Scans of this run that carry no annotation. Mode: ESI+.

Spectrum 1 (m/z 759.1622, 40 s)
261.030 22
279.041 53
297.044 13
321.049 47
365.120 11
393.071 16
417.044 25
419.048 11
435.056 37
437.055 12
483.103 100
484.106 18
603.146 54
604.147 8

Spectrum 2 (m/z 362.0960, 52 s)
91.036 71
127.043 76
140.025 39
152.021 40
161.018 45
163.075 46
166.168 44
182.030 38
191.033 42
200.046 100
206.965 52
219.006 51
247.947 40
317.994 49

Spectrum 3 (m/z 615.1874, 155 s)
124.096 2
261.023 2
301.071 13
302.075 2
331.104 2
337.105 100
338.108 19
339.114 2
340.112 2
373.027 2
407.046 2
446.052 2
500.960 2
514.014 2

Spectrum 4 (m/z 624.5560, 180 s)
291.938 1
331.953 2
393.970 3
413.976 2
415.976 2
455.985 2
457.988 1
475.993 4
477.987 3
540.007 13
541.007 2
558.018 3
622.029 100
623.032 17

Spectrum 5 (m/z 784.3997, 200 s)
110.070 48
129.102 52
183.150 41
211.142 56
216.099 40
217.085 31
234.113 28
240.138 37
258.146 27
298.176 57
353.216 44
371.230 100
432.207 41
784.396 38

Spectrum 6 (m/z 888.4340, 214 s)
120.080 11
183.149 18
184.151 5
189.123 9
192.122 6
211.142 18
212.148 7
219.112 11
259.091 6
286.176 100
287.181 15
314.142 5
348.156 8
385.245 8

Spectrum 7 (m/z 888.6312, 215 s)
120.082 12
183.149 42
189.125 14
191.119 21
211.145 30
212.146 5
219.111 21
240.129 5
286.176 100
287.179 22
385.245 7
477.198 9
688.298 7
858.900 6

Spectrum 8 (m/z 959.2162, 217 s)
171.111 4
183.150 24
189.124 9
211.143 28
212.149 5
286.176 100
287.181 17
288.177 3
385.239 5
729.349 4
858.405 6
858.648 3
858.893 3
859.164 3

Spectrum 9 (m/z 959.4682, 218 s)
183.150 21
184.152 4
189.126 8
211.144 20
286.177 100
287.181 16
385.248 5
808.027 3
830.116 3
858.403 3
858.645 4
858.908 4
859.450 4
887.682 4

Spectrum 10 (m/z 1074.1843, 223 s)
183.152 13
189.122 8
211.144 23
286.177 100
287.181 12
385.249 11
849.415 4
896.732 4
940.096 6
940.426 4
978.804 5
979.133 4
979.465 4
979.788 4

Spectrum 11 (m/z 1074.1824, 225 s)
169.136 5
183.150 33
185.164 5
211.145 36
286.176 100
287.178 17
436.697 5
824.365 5
902.076 5
940.096 4
978.802 8
979.122 10
979.460 6
979.784 5

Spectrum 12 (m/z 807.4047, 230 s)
159.116 31
183.150 23
187.106 20
189.123 15
204.085 9
211.146 32
213.158 9
286.141 10
286.178 100
287.179 15
505.070 9
673.655 10
718.633 9
773.350 10

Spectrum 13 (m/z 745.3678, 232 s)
183.151 59
187.144 8
189.086 8
189.133 14
211.144 41
217.076 9
242.077 12
252.135 10
286.176 100
287.179 10
311.082 9
527.181 8
610.949 7
687.326 8

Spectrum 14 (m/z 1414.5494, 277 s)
183.148 100
185.164 25
211.144 49
213.160 70
226.118 25
310.212 92
354.178 33
395.301 22
423.301 32
453.249 41
552.310 48
1361.292 19
1361.500 33
1414.549 55

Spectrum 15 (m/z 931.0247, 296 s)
115.085 20
136.076 22
169.132 29
183.148 51
198.123 29
204.087 20
211.145 39
217.133 22
226.117 100
233.129 20
268.163 21
323.170 24
340.162 22
436.255 24

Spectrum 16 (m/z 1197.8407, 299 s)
169.131 17
183.146 41
198.126 21
211.143 49
226.118 100
268.167 28
318.146 18
323.172 30
339.198 18
367.236 18
410.238 26
436.256 24
473.235 17
1059.619 21

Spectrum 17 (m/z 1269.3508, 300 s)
86.099 19
110.072 21
136.075 19
183.148 42
211.144 56
226.119 100
268.163 31
323.172 39
410.240 27
436.255 54
440.247 19
453.243 19
480.313 23
578.299 19

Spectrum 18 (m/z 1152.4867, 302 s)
183.149 36
198.122 19
211.143 40
217.134 19
226.119 100
227.121 21
245.126 27
323.169 23
354.176 23
367.234 20
410.238 21
436.256 21
578.306 18
598.304 18

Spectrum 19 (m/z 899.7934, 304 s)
129.104 16
136.075 19
183.147 32
198.125 20
211.141 44
217.132 17
226.118 100
226.153 17
323.169 23
354.176 16
410.237 19
436.249 19
578.291 17
697.366 19

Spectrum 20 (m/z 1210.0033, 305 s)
183.146 56
211.143 35
226.120 100
233.130 25
323.173 32
367.229 31
410.241 26
425.245 25
436.253 25
453.243 47
473.237 33
566.325 24
1143.637 33
1144.654 26

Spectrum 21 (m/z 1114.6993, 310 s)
169.095 26
183.150 49
211.144 48
212.143 18
226.119 100
227.123 20
323.173 35
367.234 19
410.240 26
436.255 46
453.251 19
487.230 20
511.279 18
784.952 22

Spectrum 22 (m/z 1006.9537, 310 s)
115.088 17
136.078 21
169.135 17
183.148 65
198.122 33
199.106 16
211.141 53
226.118 100
245.130 16
261.120 17
323.173 19
340.166 17
473.236 18
624.376 20

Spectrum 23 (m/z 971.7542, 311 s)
155.116 15
183.149 39
198.121 18
203.123 14
211.144 37
226.118 100
226.155 21
323.173 22
327.164 21
354.176 37
436.254 18
453.241 18
624.373 21
862.472 16

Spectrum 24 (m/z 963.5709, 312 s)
120.080 21
169.098 18
169.135 19
183.148 34
198.124 24
211.144 56
226.117 100
245.129 21
323.171 17
410.238 16
436.251 27
480.315 18
578.291 17
776.461 18

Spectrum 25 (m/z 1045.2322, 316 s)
115.087 22
183.149 39
198.126 20
211.142 45
226.121 100
268.166 23
323.174 35
340.160 19
367.231 19
436.253 30
452.277 18
453.246 36
473.242 22
624.360 18

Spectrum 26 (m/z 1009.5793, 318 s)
115.084 16
136.076 16
183.147 28
197.124 15
198.123 21
211.142 48
226.118 100
261.128 24
323.167 25
354.173 16
396.234 16
436.252 25
453.249 18
624.374 19

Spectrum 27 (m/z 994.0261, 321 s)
115.089 30
183.149 70
211.143 47
226.119 100
227.124 22
268.164 30
323.173 43
324.231 23
354.173 20
422.238 24
436.256 32
453.247 24
473.234 21
624.370 26

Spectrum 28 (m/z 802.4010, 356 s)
152.069 28
161.143 10
188.091 12
220.035 21
294.077 15
337.276 100
338.274 29
460.285 11
478.286 14
538.286 24
556.306 93
557.306 28
586.321 20
604.326 26

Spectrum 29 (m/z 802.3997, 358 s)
140.073 13
152.074 19
188.089 9
220.035 17
337.274 100
338.282 26
478.293 12
538.291 29
539.301 11
556.302 69
557.306 30
568.306 10
586.311 18
604.323 21

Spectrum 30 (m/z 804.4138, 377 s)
140.069 12
152.070 15
188.093 9
220.034 10
294.072 8
339.287 100
340.289 13
540.306 14
541.315 8
558.320 63
559.319 21
570.314 7
588.322 12
606.338 17

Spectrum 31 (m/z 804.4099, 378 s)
152.071 16
184.070 9
220.036 10
221.052 4
339.290 100
340.292 15
443.098 4
540.307 15
541.320 5
558.318 62
559.323 20
560.333 6
570.318 4
804.408 7

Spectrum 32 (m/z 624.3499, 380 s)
136.077 2
331.955 3
337.270 6
338.279 3
391.971 2
393.968 4
455.994 3
475.992 4
477.987 4
540.005 14
541.008 3
558.014 5
570.316 2
622.027 100

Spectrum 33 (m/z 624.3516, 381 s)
234.052 2
331.956 2
337.274 4
351.958 3
393.973 3
413.993 2
415.974 2
455.985 2
475.993 3
477.992 5
540.005 16
541.012 3
558.019 5
622.028 100

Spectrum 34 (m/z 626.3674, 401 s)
136.078 22
154.084 14
172.094 14
234.056 35
265.251 7
308.088 12
339.288 100
340.297 18
554.323 10
572.331 26
573.336 8
622.021 9
623.031 64
624.027 21

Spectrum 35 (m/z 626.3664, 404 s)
136.077 7
154.085 18
234.053 21
291.022 7
339.290 62
340.298 14
477.998 6
540.005 9
554.334 9
572.334 10
573.333 8
622.014 6
623.037 100
624.029 23

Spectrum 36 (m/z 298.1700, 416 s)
81.068 5
95.084 4
109.064 8
125.102 5
141.021 5
201.925 5
222.163 4
239.135 14
240.128 6
257.141 37
275.151 100
276.151 7
293.161 36
294.171 5

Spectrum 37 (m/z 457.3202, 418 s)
239.134 12
240.133 2
257.144 25
275.116 2
275.153 100
275.221 2
276.153 10
277.178 3
293.162 37
294.164 7
295.174 2
298.167 2
311.176 8
312.177 3

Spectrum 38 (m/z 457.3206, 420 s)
91.984 3
171.016 2
237.108 4
239.130 18
255.026 2
257.142 21
258.149 5
275.153 100
276.154 13
277.184 4
293.163 31
294.164 6
311.166 5
312.179 2

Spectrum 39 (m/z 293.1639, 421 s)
128.066 4
165.008 6
165.055 5
168.945 4
198.001 4
239.137 20
250.931 4
257.141 23
258.139 4
275.152 100
276.159 31
277.152 6
277.184 7
293.163 67

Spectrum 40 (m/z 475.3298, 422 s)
136.999 7
140.003 7
173.016 7
239.132 29
257.143 22
275.151 100
276.159 18
277.157 10
293.159 54
311.166 8
318.988 10
337.286 8
363.182 9
371.028 7

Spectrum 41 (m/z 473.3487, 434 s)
112.032 14
131.001 26
149.011 15
167.022 38
217.127 22
223.049 66
267.163 23
268.168 11
285.171 21
303.182 100
304.186 12
322.229 31
359.208 47
377.221 35

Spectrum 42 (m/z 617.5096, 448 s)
97.028 24
187.037 25
254.932 26
290.925 30
326.148 24
331.954 42
337.108 26
338.977 26
365.117 24
403.106 24
413.973 30
458.006 28
540.003 100
558.015 53

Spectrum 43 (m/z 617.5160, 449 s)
248.980 71
313.277 79
314.279 53
336.968 53
337.101 94
337.243 57
349.953 49
353.087 54
413.688 59
415.075 51
426.822 58
475.999 90
477.996 50
540.005 100

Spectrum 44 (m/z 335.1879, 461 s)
140.982 11
144.996 11
157.990 12
165.010 15
174.989 11
185.010 10
189.005 18
191.001 12
197.014 12
226.054 12
317.178 100
318.183 28
319.190 13
335.190 49

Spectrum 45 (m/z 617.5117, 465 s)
121.027 5
165.099 5
184.075 6
284.958 5
303.185 9
335.195 10
337.103 7
337.207 18
413.121 5
457.975 6
477.997 7
540.008 21
558.028 6
617.515 100

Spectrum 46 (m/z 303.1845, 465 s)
129.021 4
134.089 4
163.056 5
196.970 5
202.094 4
209.095 4
233.102 6
267.160 22
269.161 5
285.175 14
286.177 12
301.132 6
301.160 8
303.186 100

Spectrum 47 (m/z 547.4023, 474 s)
135.002 4
232.930 4
238.023 4
256.015 4
293.184 18
294.191 8
311.189 97
312.192 10
313.196 4
313.224 7
329.199 100
330.201 15
426.316 5
511.343 4

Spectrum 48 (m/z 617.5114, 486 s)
189.004 6
191.000 4
225.041 8
239.057 6
333.147 5
334.168 13
335.168 31
336.165 8
337.166 23
338.170 8
339.161 7
352.178 4
540.011 6
617.510 100

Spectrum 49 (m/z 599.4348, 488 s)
109.097 3
213.114 2
258.246 2
319.191 22
319.382 2
330.652 2
337.204 100
337.323 2
338.209 20
339.210 6
355.216 25
356.219 4
561.261 2
578.525 4

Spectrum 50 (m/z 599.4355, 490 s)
97.068 2
295.202 2
314.272 5
319.196 28
320.199 3
321.192 2
321.227 2
332.914 2
337.204 100
338.206 19
339.211 3
339.376 2
355.216 18
475.202 2

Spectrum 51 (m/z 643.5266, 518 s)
135.968 5
137.133 9
171.013 11
184.071 12
238.996 8
255.235 5
388.410 5
394.313 5
424.963 6
490.904 6
587.403 6
641.432 21
641.563 6
643.529 100

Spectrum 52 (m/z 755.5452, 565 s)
184.073 100
186.123 3
203.179 4
233.171 3
294.329 3
307.299 4
361.273 16
362.275 5
363.293 7
392.291 4
447.286 3
617.510 4
621.431 4
694.519 4

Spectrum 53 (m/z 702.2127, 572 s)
167.056 15
184.073 100
223.063 42
225.045 31
285.012 41
299.063 30
300.065 16
341.017 17
355.070 92
356.070 46
357.070 14
359.030 44
371.100 22
372.104 13

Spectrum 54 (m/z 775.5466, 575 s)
95.085 10
117.089 15
184.072 100
185.075 9
233.173 12
371.239 10
389.254 10
447.295 14
474.474 9
505.336 14
631.555 18
632.574 21
679.455 11
737.494 9

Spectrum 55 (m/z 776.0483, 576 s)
117.090 25
157.122 12
173.117 11
175.130 26
184.073 100
387.289 29
389.249 13
389.306 15
447.298 28
505.332 11
563.381 11
621.418 14
631.570 11
632.551 12

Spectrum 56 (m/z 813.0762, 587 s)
115.073 11
117.091 11
175.133 24
184.073 100
233.173 11
291.216 10
389.247 17
447.292 15
505.331 20
563.372 19
564.385 10
621.416 28
737.507 13
795.538 24

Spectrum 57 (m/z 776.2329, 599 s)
184.073 18
223.065 64
224.061 18
281.050 17
285.006 35
299.062 90
355.071 100
356.072 41
357.063 17
359.028 48
360.037 21
371.102 34
373.083 21
429.083 37

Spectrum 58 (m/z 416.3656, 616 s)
109.099 7
119.097 4
123.116 3
145.101 5
147.079 4
150.067 18
151.074 100
152.075 8
163.111 3
177.091 6
187.148 3
191.105 26
192.111 11
416.360 18

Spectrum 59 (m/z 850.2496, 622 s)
167.059 18
223.063 15
285.007 22
299.064 58
300.061 11
341.017 14
355.072 100
356.071 68
357.067 24
359.030 55
360.033 15
371.103 31
373.085 20
429.083 20

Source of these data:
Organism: Homo sapiens
Mass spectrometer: maXis
Sample: extract: methanol-water (4:1); clinical group: healthy; method: positive ESI, C18 RP-UPLC, maXis Impact, 5 uL injection; material: breast milk
